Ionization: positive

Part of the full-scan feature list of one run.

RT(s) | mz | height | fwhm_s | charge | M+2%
1131 | 275.889 | 9.1e0 | 5 | - | -
1131 | 149.963 | 5.1e0 | 6 | - | -
1132 | 179.075 | 4.1e0 | 4 | - | -
1133 | 117.937 | 3.6e1 | 8 | - | -
1133 | 131.968 | 8.0e0 | 3 | - | -
1133 | 153.955 | 5.1e0 | 4 | - | -
1133 | 129.043 | 4.1e0 | 5 | - | -
1135 | 195.910 | 5.1e0 | 4 | - | -
1135 | 512.811 | 3.0e0 | 4 | - | -
1136 | 130.969 | 3.4e1 | 4 | - | -
1136 | 112.958 | 7.5e0 | 4 | - | -
1136 | 105.958 | 5.1e0 | 4 | - | -
1136 | 144.964 | 4.1e0 | 4 | - | -
1136 | 107.955 | 1.9e1 | 10 | - | -
1136 | 111.980 | 9.1e0 | 3 | - | -
1138 | 135.952 | 3.6e1 | 15 | - | -
1138 | 101.044 | 7.1e0 | 4 | - | -
1139 | 143.968 | 3.0e1 | 4 | - | -
1139 | 100.938 | 1.1e1 | 2 | - | -
1139 | 480.696 | 3.0e0 | 6 | - | -
1140 | 116.945 | 4.1e0 | 2 | - | -
1140 | 124.952 | 3.0e0 | 3 | - | -
1141 | 135.947 | 3.6e1 | 4 | - | -
1141 | 159.972 | 1.8e1 | 7 | - | -
1141 | 275.875 | 8.1e0 | 4 | - | -
1143 | 187.900 | 3.0e0 | 5 | - | -
1144 | 145.936 | 3.2e1 | 6 | - | -
1144 | 146.941 | 1.9e1 | 3 | - | -
1145 | 118.946 | 5.5e1 | 7 | - | -
1145 | 163.096 | 1.0e1 | 6 | - | -
1145 | 163.943 | 1.6e1 | 5 | - | -
1145 | 235.870 | 6.1e0 | 2 | - | -
1145 | 131.980 | 4.1e0 | 5 | - | -
1145 | 300.876 | 3.0e0 | 5 | - | -
1146 | 117.937 | 4.7e1 | 7 | - | -
1146 | 139.971 | 2.0e1 | 4 | - | -
1146 | 137.971 | 3.0e0 | 3 | - | -
1146 | 353.776 | 2.0e0 | 6 | - | -
1147 | 107.953 | 2.1e1 | 9 | - | -
1147 | 144.974 | 6.1e0 | 5 | - | -
1147 | 100.932 | 1.5e1 | 8 | - | -
1147 | 111.978 | 4.1e0 | 5 | - | -
1148 | 130.974 | 3.0e1 | 4 | - | -
1148 | 112.963 | 7.6e0 | 4 | - | -
1148 | 128.957 | 4.0e1 | 13 | - | -
1148 | 246.875 | 9.2e0 | 4 | - | -
1148 | 115.986 | 4.1e0 | 3 | - | -
1149 | 118.942 | 4.5e1 | 8 | - | -
1149 | 281.048 | 6.1e0 | 4 | - | -
1149 | 133.956 | 4.1e0 | 4 | - | -
1150 | 111.031 | 9.1e0 | 8 | - | -
1151 | 145.938 | 4.7e1 | 4 | - | -
1151 | 159.972 | 1.6e1 | 4 | - | -
1151 | 275.893 | 5.7e0 | 4 | - | -
1151 | 105.964 | 4.1e0 | 4 | - | -
1151 | 126.968 | 4.1e0 | 4 | - | -
1151 | 210.916 | 3.0e0 | 4 | - | -
1152 | 186.967 | 2.1e1 | 7 | - | -
1152 | 102.097 | 7.1e0 | 5 | - | -
1152 | 126.949 | 4.2e0 | 5 | - | -
1152 | 135.950 | 3.8e1 | 11 | - | -
1153 | 130.967 | 2.5e1 | 7 | - | -
1153 | 179.066 | 5.1e0 | 8 | - | -
1154 | 107.953 | 2.0e1 | 3 | - | -
1154 | 139.982 | 1.1e1 | 7 | - | -
1154 | 453.768 | 6.1e0 | 4 | - | -
1154 | 262.869 | 1.7e1 | 11 | - | -
1155 | 184.987 | 8.7e0 | 4 | - | -
1155 | 149.948 | 6.1e0 | 4 | - | -
1155 | 140.996 | 3.0e0 | 5 | - | -
1156 | 114.975 | 9.1e0 | 4 | - | -
1157 | 118.945 | 4.3e1 | 7 | - | -
1157 | 114.074 | 7.1e0 | 7 | - | -
1157 | 131.973 | 4.1e0 | 5 | - | -
1158 | 111.027 | 8.1e0 | 5 | - | -
1159 | 135.948 | 4.5e1 | 12 | - | -
1159 | 117.940 | 4.1e1 | 20 | - | -
1159 | 113.964 | 4.5e1 | 9 | - | -
1159 | 210.918 | 2.0e0 | 4 | - | -
1160 | 119.951 | 3.0e0 | 3 | - | -
1160 | 112.977 | 2.0e0 | 5 | - | -
1161 | 118.949 | 4.3e1 | 6 | - | -
1161 | 112.956 | 5.1e0 | 7 | - | -
1161 | 398.774 | 3.0e0 | 5 | - | -
1162 | 111.981 | 4.1e0 | 5 | - | -
1162 | 136.953 | 3.0e0 | 5 | - | -
1163 | 239.063 | 2.0e0 | 5 | - | -
1163 | 139.026 | 1.1e1 | 6 | - | -
1164 | 154.981 | 8.5e0 | 5 | - | -
1165 | 145.937 | 3.6e1 | 5 | - | -
1165 | 149.035 | 7.1e0 | 5 | - | -
1165 | 114.970 | 1.1e1 | 4 | - | -
1165 | 289.852 | 2.0e0 | 5 | - | -
1166 | 146.938 | 1.8e1 | 4 | - | -
1166 | 163.953 | 1.1e1 | 7 | - | -
1166 | 282.066 | 2.0e0 | 4 | - | -
1166 | 143.962 | 2.5e1 | 4 | - | -
1166 | 186.961 | 2.0e1 | 4 | - | -
1166 | 185.033 | 3.0e0 | 4 | - | -
1167 | 102.092 | 5.1e0 | 2 | - | -
1168 | 142.955 | 1.0e1 | 4 | - | -
